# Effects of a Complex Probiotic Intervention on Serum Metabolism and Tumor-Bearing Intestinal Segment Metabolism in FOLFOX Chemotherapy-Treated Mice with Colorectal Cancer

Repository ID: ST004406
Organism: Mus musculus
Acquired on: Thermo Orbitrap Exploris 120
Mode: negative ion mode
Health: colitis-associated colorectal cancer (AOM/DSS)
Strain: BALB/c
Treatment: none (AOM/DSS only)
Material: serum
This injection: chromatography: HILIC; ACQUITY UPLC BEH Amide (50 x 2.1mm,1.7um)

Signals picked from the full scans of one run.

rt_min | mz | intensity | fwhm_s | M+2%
0.80 | 791.471 | 1.6e5 | 13 | -
0.80 | 276.035 | 1.6e5 | 9 | -
0.80 | 395.169 | 1.3e5 | 15 | -
0.80 | 886.613 | 1.2e5 | 6 | -
0.80 | 186.088 | 1.0e5 | 7 | -
0.80 | 130.087 | 1.0e5 | 4 | -
0.80 | 96.956 | 8.4e4 | 3 | -
0.81 | 253.030 | 1.1e6 | 19 | -
0.81 | 184.985 | 3.9e5 | 19 | -
0.81 | 892.562 | 3.8e5 | 9 | -
0.81 | 954.561 | 3.1e5 | 5 | -
0.81 | 207.059 | 2.5e5 | 4 | -
0.81 | 956.576 | 2.3e5 | 6 | -
0.81 | 187.959 | 2.2e5 | 9 | -
0.81 | 383.290 | 2.0e5 | 19 | -
0.81 | 832.565 | 1.8e5 | 9 | -
0.81 | 175.941 | 1.5e5 | 9 | -
0.81 | 251.014 | 1.5e5 | 17 | -
0.81 | 412.987 | 1.4e5 | 3 | -
0.81 | 850.600 | 1.4e5 | 7 | -
0.81 | 608.286 | 1.2e5 | 5 | -
0.81 | 118.992 | 1.1e5 | 25 | -
0.81 | 607.456 | 9.1e4 | 7 | -
0.83 | 239.092 | 3.4e5 | 4 | -
0.83 | 293.050 | 2.4e5 | 11 | -
0.83 | 417.139 | 1.6e5 | 3 | -
0.83 | 250.056 | 1.6e5 | 9 | -
0.83 | 435.235 | 1.2e5 | 5 | -
0.83 | 213.983 | 1.1e5 | 5 | -
0.83 | 118.014 | 1.1e5 | 11 | -
0.83 | 313.201 | 1.0e5 | 3 | -
0.83 | 221.154 | 1.0e5 | 3 | -
0.83 | 265.074 | 1.0e5 | 8 | -
0.84 | 359.188 | 1.4e6 | 3 | -
0.84 | 341.268 | 1.3e6 | 3 | -
0.84 | 375.183 | 4.2e5 | 3 | -
0.84 | 432.223 | 4.1e5 | 6 | -
0.84 | 135.066 | 3.4e5 | 4 | -
0.84 | 157.050 | 2.7e5 | 10 | -
0.84 | 195.087 | 2.7e5 | 5 | -
0.84 | 479.225 | 1.9e5 | 4 | -
0.84 | 900.685 | 1.8e5 | 13 | -
0.84 | 443.315 | 1.7e5 | 3 | -
0.84 | 114.936 | 1.6e5 | 7 | -
0.84 | 165.019 | 1.4e5 | 15 | -
0.84 | 263.967 | 1.1e5 | 6 | -
0.84 | 243.159 | 9.2e4 | 5 | -
0.85 | 339.253 | 1.7e6 | 3 | -
0.85 | 169.011 | 1.7e6 | 18 | -
0.85 | 190.035 | 1.3e6 | 27 | -
0.85 | 173.008 | 1.2e6 | 25 | -
0.85 | 146.965 | 1.0e6 | 9 | -
0.85 | 266.059 | 8.8e5 | 11 | -
0.85 | 355.249 | 7.4e5 | 5 | -
0.85 | 255.046 | 7.4e5 | 27 | -
0.85 | 416.227 | 5.7e5 | 6 | -
0.85 | 463.230 | 4.2e5 | 6 | -
0.85 | 127.001 | 3.4e5 | 10 | -
0.85 | 479.203 | 2.4e5 | 5 | -
0.85 | 143.071 | 2.2e5 | 5 | -
0.85 | 595.492 | 2.1e5 | 9 | -
0.85 | 336.225 | 2.0e5 | 5 | -
0.85 | 235.045 | 1.9e5 | 11 | -
0.85 | 898.613 | 1.9e5 | 9 | -
0.85 | 285.009 | 1.7e5 | 6 | -
0.85 | 144.967 | 1.7e5 | 7 | -
0.85 | 295.066 | 1.5e5 | 7 | -
0.85 | 754.458 | 1.5e5 | 13 | -
0.85 | 438.209 | 1.4e5 | 3 | -
0.85 | 537.414 | 1.4e5 | 4 | -
0.85 | 473.201 | 1.3e5 | 4 | -
0.85 | 344.959 | 1.2e5 | 8 | -
0.85 | 144.030 | 8.5e4 | 5 | -
0.86 | 280.066 | 1.5e6 | 11 | -
0.86 | 212.980 | 1.5e6 | 9 | -
0.86 | 261.024 | 9.9e5 | 11 | -
0.86 | 236.004 | 9.4e5 | 22 | -
0.86 | 174.055 | 8.0e5 | 3 | -
0.86 | 325.237 | 7.9e5 | 3 | -
0.86 | 227.091 | 5.7e5 | 3 | -
0.86 | 111.008 | 4.3e5 | 34 | -
0.86 | 300.987 | 3.4e5 | 7 | -
0.86 | 130.066 | 3.0e5 | 2 | -
0.86 | 279.054 | 2.5e5 | 11 | -
0.86 | 327.180 | 1.8e5 | 3 | -
0.86 | 138.019 | 1.6e5 | 25 | -
0.86 | 432.975 | 1.4e5 | 5 | -
0.86 | 920.598 | 1.3e5 | 9 | -
0.86 | 365.268 | 1.1e5 | 4 | -
0.87 | 279.034 | 1.5e6 | 14 | -
0.87 | 257.175 | 1.3e6 | 3 | -
0.87 | 200.128 | 7.2e5 | 16 | -
0.87 | 171.986 | 6.2e5 | 9 | -
0.87 | 228.160 | 5.2e5 | 3 | -
0.87 | 244.997 | 5.0e5 | 19 | -
0.87 | 399.183 | 4.0e5 | 3 | -
0.87 | 272.992 | 3.8e5 | 11 | -
0.87 | 307.004 | 3.7e5 | 7 | -
0.87 | 327.253 | 3.1e5 | 3 | -
0.87 | 899.681 | 2.9e5 | 11 | -
0.87 | 319.957 | 1.8e5 | 5 | -
0.87 | 322.977 | 1.7e5 | 8 | -
0.87 | 116.071 | 8.7e4 | 16 | -
0.88 | 99.008 | 1.6e6 | 12 | -
0.88 | 389.107 | 6.7e5 | 3 | -
0.88 | 345.093 | 2.9e5 | 4 | -
0.88 | 393.227 | 1.7e5 | 6 | -
0.88 | 229.019 | 1.7e5 | 15 | -
0.88 | 291.962 | 1.2e5 | 7 | -
0.88 | 784.519 | 1.1e5 | 17 | -
0.88 | 331.248 | 1.0e5 | 6 | -
0.88 | 86.033 | 8.6e4 | 13 | -
0.89 | 173.118 | 6.6e5 | 5 | -
0.89 | 301.092 | 6.1e5 | 4 | -
0.89 | 361.113 | 5.4e5 | 5 | -
0.89 | 259.190 | 3.3e5 | 3 | -
0.89 | 257.077 | 3.3e5 | 5 | -
0.89 | 417.025 | 3.1e5 | 5 | -
0.89 | 433.000 | 2.3e5 | 5 | -
0.89 | 255.018 | 1.7e5 | 15 | -
0.89 | 887.560 | 1.6e5 | 19 | -
0.89 | 287.185 | 1.5e5 | 4 | -
0.89 | 162.982 | 1.5e5 | 24 | -
0.89 | 155.046 | 1.2e5 | 4 | -
0.90 | 323.002 | 8.7e5 | 7 | -
0.90 | 329.232 | 6.0e5 | 12 | -
0.90 | 311.167 | 2.8e5 | 31 | -
0.90 | 324.064 | 2.5e5 | 9 | -
0.90 | 254.989 | 1.5e5 | 9 | -
0.90 | 683.098 | 1.5e5 | 23 | -
0.90 | 392.006 | 1.5e5 | 6 | -
0.90 | 411.009 | 1.4e5 | 5 | -
0.90 | 542.997 | 1.2e5 | 4 | -
0.90 | 297.152 | 1.1e5 | 20 | -
0.90 | 319.121 | 9.1e4 | 3 | -
0.91 | 569.331 | 7.1e5 | 4 | -
0.91 | 479.300 | 7.0e5 | 3 | -
0.91 | 335.078 | 2.9e5 | 10 | -
0.91 | 930.592 | 2.8e5 | 6 | -
0.91 | 87.013 | 2.5e5 | 13 | -
0.91 | 484.273 | 2.4e5 | 16 | -
0.91 | 294.929 | 2.3e5 | 10 | -
0.91 | 86.987 | 2.2e5 | 12 | -
0.91 | 501.282 | 1.7e5 | 4 | -
0.91 | 1174.609 | 1.6e5 | 3 | -
0.91 | 382.959 | 1.6e5 | 10 | -
0.91 | 411.039 | 1.3e5 | 7 | -
0.91 | 389.289 | 1.2e5 | 23 | -
0.91 | 297.242 | 1.1e5 | 16 | -
0.91 | 116.934 | 1.1e5 | 11 | -
0.91 | 126.019 | 1.0e5 | 18 | -
0.91 | 116.043 | 9.7e4 | 18 | -
0.91 | 95.025 | 8.9e4 | 15 | -
0.92 | 237.061 | 1.5e6 | 13 | -
0.92 | 956.604 | 1.3e6 | 6 | 23
0.92 | 669.019 | 8.8e5 | 5 | -
0.92 | 87.012 | 7.8e5 | 4 | -
0.92 | 297.982 | 6.8e5 | 9 | -
0.92 | 533.976 | 5.6e5 | 6 | -
0.92 | 527.049 | 5.4e5 | 5 | -
0.92 | 281.088 | 5.2e5 | 7 | -
0.92 | 285.963 | 5.2e5 | 6 | -
0.92 | 121.999 | 4.1e5 | 5 | -
0.92 | 978.588 | 3.8e5 | 6 | -
0.92 | 889.039 | 2.8e5 | 3 | -
0.92 | 1009.703 | 2.6e5 | 6 | -
0.92 | 517.256 | 2.2e5 | 5 | -
0.92 | 618.953 | 2.1e5 | 6 | -
0.92 | 1002.588 | 2.0e5 | 5 | -
0.92 | 558.996 | 2.0e5 | 5 | -
0.92 | 296.956 | 1.9e5 | 4 | -
0.92 | 541.337 | 1.7e5 | 5 | -
0.92 | 456.990 | 1.5e5 | 5 | -
0.92 | 437.073 | 1.3e5 | 17 | -
0.92 | 383.014 | 1.3e5 | 5 | -
0.92 | 355.019 | 1.3e5 | 6 | -
0.92 | 794.586 | 1.1e5 | 7 | -
0.92 | 631.055 | 1.1e5 | 3 | -
0.92 | 390.954 | 1.1e5 | 4 | -
0.92 | 115.051 | 1.1e5 | 3 | -
0.92 | 490.983 | 1.0e5 | 5 | -
0.92 | 187.041 | 1.0e5 | 20 | -
0.92 | 856.503 | 1.0e5 | 10 | -
0.92 | 377.052 | 9.7e4 | 6 | -
0.92 | 427.013 | 9.2e4 | 3 | -
0.92 | 507.035 | 9.1e4 | 4 | -
0.92 | 124.040 | 8.7e4 | 12 | -
0.94 | 154.025 | 1.8e6 | 7 | -
0.94 | 518.002 | 1.3e6 | 6 | 8
0.94 | 982.621 | 1.1e6 | 6 | -
0.94 | 617.271 | 1.0e6 | 19 | 13
0.94 | 502.028 | 8.9e5 | 6 | -
0.94 | 543.022 | 6.4e5 | 5 | -
0.94 | 86.024 | 3.7e5 | 19 | -
0.94 | 229.143 | 3.4e5 | 15 | -
0.94 | 980.603 | 3.4e5 | 7 | -
0.94 | 1006.619 | 3.4e5 | 5 | -
0.94 | 873.065 | 3.3e5 | 4 | -
0.94 | 139.002 | 3.0e5 | 7 | -
0.94 | 287.961 | 2.4e5 | 5 | -
0.94 | 738.022 | 2.3e5 | 5 | -
0.94 | 602.979 | 2.0e5 | 6 | -
0.94 | 753.996 | 1.9e5 | 4 | -
0.94 | 857.092 | 1.8e5 | 3 | -
0.94 | 114.936 | 1.7e5 | 8 | -
0.94 | 487.271 | 1.6e5 | 4 | -
0.94 | 407.980 | 1.4e5 | 7 | -
0.94 | 128.046 | 1.2e5 | 7 | -
0.94 | 130.059 | 1.1e5 | 16 | -
0.94 | 123.979 | 9.8e4 | 8 | -
0.94 | 143.034 | 8.6e4 | 10 | -
0.95 | 116.928 | 1.4e6 | 32 | -
0.95 | 483.272 | 4.4e5 | 19 | -
0.95 | 127.014 | 2.6e5 | 6 | -
0.95 | 861.546 | 1.8e5 | 27 | -
0.95 | 339.199 | 1.8e5 | 28 | -
0.95 | 860.533 | 1.7e5 | 15 | -
0.95 | 171.052 | 1.3e5 | 7 | -
0.95 | 499.245 | 1.2e5 | 18 | -
0.95 | 378.083 | 9.0e4 | 7 | -
0.95 | 330.037 | 7.4e4 | 5 | -
0.96 | 186.987 | 2.4e5 | 9 | -
0.96 | 417.026 | 2.2e5 | 3 | -
0.96 | 296.926 | 1.8e5 | 11 | -
0.96 | 314.064 | 1.7e5 | 13 | -
0.96 | 899.532 | 1.6e5 | 15 | -
0.96 | 192.051 | 1.4e5 | 3 | -
0.96 | 83.025 | 1.1e5 | 6 | -
0.96 | 87.045 | 1.0e5 | 7 | -
0.96 | 248.972 | 9.2e4 | 18 | -
0.96 | 239.059 | 9.2e4 | 11 | -
0.97 | 149.027 | 4.1e5 | 13 | -
0.97 | 424.086 | 3.1e5 | 8 | -
0.97 | 337.075 | 1.1e5 | 6 | -
0.97 | 296.984 | 1.0e5 | 3 | -
0.97 | 199.170 | 1.0e5 | 13 | -
0.97 | 148.040 | 9.9e4 | 9 | -
0.97 | 259.027 | 9.3e4 | 7 | -
0.97 | 295.007 | 9.2e4 | 6 | -
0.97 | 136.991 | 7.3e4 | 9 | -
0.98 | 194.045 | 3.7e5 | 17 | -
0.98 | 641.088 | 1.5e5 | 24 | -
0.98 | 188.034 | 1.4e5 | 16 | -
0.98 | 440.059 | 1.4e5 | 7 | -
0.98 | 186.055 | 1.0e5 | 7 | -
0.98 | 483.911 | 9.3e4 | 7 | -
0.98 | 174.992 | 7.5e4 | 8 | -
0.99 | 290.142 | 3.3e5 | 21 | -
0.99 | 577.373 | 2.9e5 | 18 | -
0.99 | 382.113 | 2.9e5 | 12 | -
0.99 | 583.224 | 2.5e5 | 5 | -
0.99 | 227.053 | 1.8e5 | 9 | -
0.99 | 473.201 | 1.6e5 | 5 | -
0.99 | 307.083 | 1.5e5 | 10 | -
0.99 | 290.087 | 1.3e5 | 5 | -
0.99 | 366.985 | 1.3e5 | 9 | -
0.99 | 186.088 | 1.1e5 | 10 | -
0.99 | 112.051 | 1.0e5 | 19 | -
0.99 | 417.320 | 9.2e4 | 11 | -
0.99 | 467.937 | 8.9e4 | 5 | -
0.99 | 354.118 | 8.9e4 | 9 | -
0.99 | 304.235 | 8.3e4 | 9 | -
0.99 | 341.109 | 8.3e4 | 3 | -
0.99 | 330.236 | 7.0e4 | 6 | -
0.99 | 191.038 | 6.5e4 | 6 | -
1.00 | 137.986 | 7.1e5 | 23 | -
1.00 | 202.071 | 5.9e5 | 5 | -
1.00 | 445.206 | 4.9e5 | 7 | -
1.00 | 363.217 | 3.4e5 | 17 | -
1.00 | 221.154 | 1.0e5 | 16 | -
1.00 | 118.014 | 7.4e4 | 5 | -
1.00 | 146.024 | 6.9e4 | 9 | -
1.01 | 267.108 | 8.4e5 | 7 | -
1.01 | 205.159 | 3.5e5 | 25 | -
1.01 | 448.181 | 2.0e5 | 7 | -
1.01 | 593.271 | 1.7e5 | 18 | -
1.01 | 237.123 | 1.4e5 | 15 | -
1.01 | 286.068 | 1.4e5 | 10 | -
1.01 | 207.086 | 1.2e5 | 4 | -
1.01 | 461.310 | 1.1e5 | 9 | -
1.01 | 103.956 | 1.0e5 | 6 | -
1.01 | 265.066 | 8.7e4 | 5 | -
1.02 | 846.620 | 3.3e5 | 15 | -
1.02 | 147.066 | 2.4e5 | 14 | -
1.02 | 313.237 | 2.3e5 | 11 | -
1.02 | 199.058 | 1.7e5 | 9 | -
1.02 | 380.087 | 1.5e5 | 3 | -
1.02 | 234.975 | 1.5e5 | 13 | -
1.02 | 144.030 | 1.1e5 | 10 | -
1.02 | 130.087 | 9.6e4 | 9 | -
1.02 | 130.014 | 9.4e4 | 13 | -
1.02 | 934.599 | 7.4e4 | 4 | -
1.02 | 570.334 | 7.1e4 | 5 | -
1.02 | 335.151 | 6.4e4 | 4 | -
1.04 | 156.990 | 1.1e6 | 11 | -
1.04 | 235.973 | 4.9e5 | 15 | -
1.04 | 270.064 | 2.2e5 | 5 | -
1.04 | 106.041 | 1.3e5 | 21 | -
1.04 | 363.251 | 1.2e5 | 11 | -
1.04 | 153.016 | 1.0e5 | 7 | -
1.04 | 351.056 | 1.0e5 | 11 | -
1.04 | 125.024 | 9.6e4 | 10 | -
1.04 | 331.190 | 8.9e4 | 7 | -
1.04 | 341.269 | 8.9e4 | 7 | -
1.04 | 377.234 | 7.9e4 | 7 | -
1.04 | 309.081 | 7.3e4 | 6 | -
1.04 | 892.607 | 6.8e4 | 7 | -
1.05 | 168.033 | 8.9e5 | 6 | -
1.05 | 295.102 | 4.3e5 | 10 | -
1.05 | 201.025 | 4.2e5 | 18 | -
1.05 | 478.292 | 2.1e5 | 13 | -
1.05 | 191.082 | 2.0e5 | 5 | -
1.05 | 380.173 | 2.0e5 | 15 | -
1.05 | 331.102 | 1.3e5 | 5 | -
1.05 | 271.082 | 1.2e5 | 5 | -
1.05 | 179.996 | 9.7e4 | 19 | -
1.05 | 310.113 | 9.4e4 | 7 | -
1.05 | 377.208 | 7.5e4 | 12 | -
1.05 | 116.035 | 6.4e4 | 5 | -
1.06 | 242.069 | 6.0e5 | 5 | -
1.06 | 137.035 | 3.0e5 | 5 | -
1.06 | 480.307 | 2.3e5 | 17 | -
1.06 | 109.040 | 1.8e5 | 17 | -
1.06 | 245.044 | 1.5e5 | 4 | -
1.06 | 232.924 | 1.0e5 | 5 | -
1.06 | 128.035 | 1.0e5 | 21 | -
1.06 | 199.022 | 8.2e4 | 5 | -
1.06 | 181.011 | 8.0e4 | 7 | -
1.06 | 167.061 | 7.9e4 | 7 | -
1.06 | 914.550 | 6.7e4 | 5 | -
1.06 | 127.051 | 5.7e4 | 4 | -
1.07 | 146.965 | 1.1e6 | 11 | -
1.07 | 145.050 | 2.0e5 | 9 | -
1.07 | 143.991 | 1.5e5 | 9 | -
1.07 | 223.019 | 1.2e5 | 9 | -
1.07 | 221.066 | 9.7e4 | 15 | -
1.07 | 243.898 | 9.2e4 | 5 | -
1.07 | 323.061 | 7.0e4 | 5 | -
1.07 | 271.939 | 5.7e4 | 3 | -
1.08 | 217.002 | 1.4e6 | 15 | -
1.08 | 555.316 | 3.5e5 | 6 | -
1.08 | 429.284 | 1.8e5 | 7 | -
1.08 | 253.071 | 1.6e5 | 5 | -
1.08 | 459.271 | 1.4e5 | 3 | -
1.08 | 361.235 | 1.2e5 | 7 | -
1.08 | 158.988 | 1.1e5 | 7 | -
1.08 | 873.699 | 9.6e4 | 7 | -
1.08 | 353.209 | 8.7e4 | 3 | -
1.08 | 179.038 | 8.2e4 | 8 | -
1.08 | 473.256 | 8.1e4 | 5 | -
1.08 | 778.460 | 7.6e4 | 8 | -
1.08 | 191.001 | 7.3e4 | 5 | -
1.08 | 192.051 | 7.2e4 | 7 | -
1.08 | 112.999 | 6.5e4 | 4 | -
1.08 | 137.024 | 5.8e4 | 7 | -
1.09 | 377.268 | 1.3e6 | 7 | -
1.09 | 159.029 | 5.0e5 | 12 | -
1.09 | 405.285 | 2.9e5 | 5 | -
1.09 | 431.300 | 2.1e5 | 7 | -
1.09 | 162.939 | 1.9e5 | 9 | -
1.09 | 177.022 | 1.8e5 | 11 | -
1.09 | 167.034 | 1.7e5 | 7 | -
1.09 | 212.040 | 1.5e5 | 10 | -
1.09 | 193.050 | 1.4e5 | 7 | -
1.09 | 433.316 | 1.4e5 | 6 | -
1.09 | 869.672 | 1.4e5 | 11 | -
1.09 | 365.266 | 7.2e4 | 5 | -
1.10 | 299.097 | 4.1e5 | 4 | -
1.10 | 527.321 | 4.0e5 | 4 | -
1.10 | 865.640 | 2.9e5 | 8 | -
1.10 | 327.092 | 2.6e5 | 6 | -
1.10 | 541.337 | 2.2e5 | 5 | -
1.10 | 863.625 | 1.6e5 | 6 | -
1.10 | 239.076 | 9.7e4 | 8 | -
1.11 | 331.077 | 7.3e5 | 3 | -
1.11 | 163.061 | 2.6e5 | 6 | -
1.11 | 361.124 | 2.6e5 | 3 | -
1.11 | 341.038 | 2.3e5 | 3 | -
1.11 | 135.066 | 2.0e5 | 4 | -
1.11 | 870.620 | 1.3e5 | 14 | -
1.11 | 359.188 | 1.2e5 | 14 | -
1.11 | 424.196 | 1.1e5 | 6 | -
1.11 | 160.024 | 1.0e5 | 11 | -
1.11 | 791.471 | 1.0e5 | 10 | -
1.11 | 299.185 | 8.1e4 | 7 | -
1.13 | 303.082 | 1.3e6 | 4 | -
1.13 | 99.008 | 1.1e6 | 5 | -
1.13 | 94.925 | 9.6e5 | 2 | -
1.13 | 325.064 | 9.0e5 | 3 | -
1.13 | 236.092 | 8.7e5 | 6 | -
1.13 | 111.019 | 7.5e5 | 3 | -
1.13 | 487.130 | 5.3e5 | 3 | -
1.13 | 301.020 | 4.3e5 | 3 | -
1.13 | 452.277 | 3.7e5 | 8 | -
1.13 | 116.972 | 3.6e5 | 5 | -
1.13 | 476.277 | 2.3e5 | 9 | -
1.13 | 316.993 | 2.2e5 | 3 | -
1.13 | 339.253 | 1.5e5 | 9 | -
1.13 | 114.936 | 1.2e5 | 3 | -
1.13 | 161.009 | 1.2e5 | 23 | -
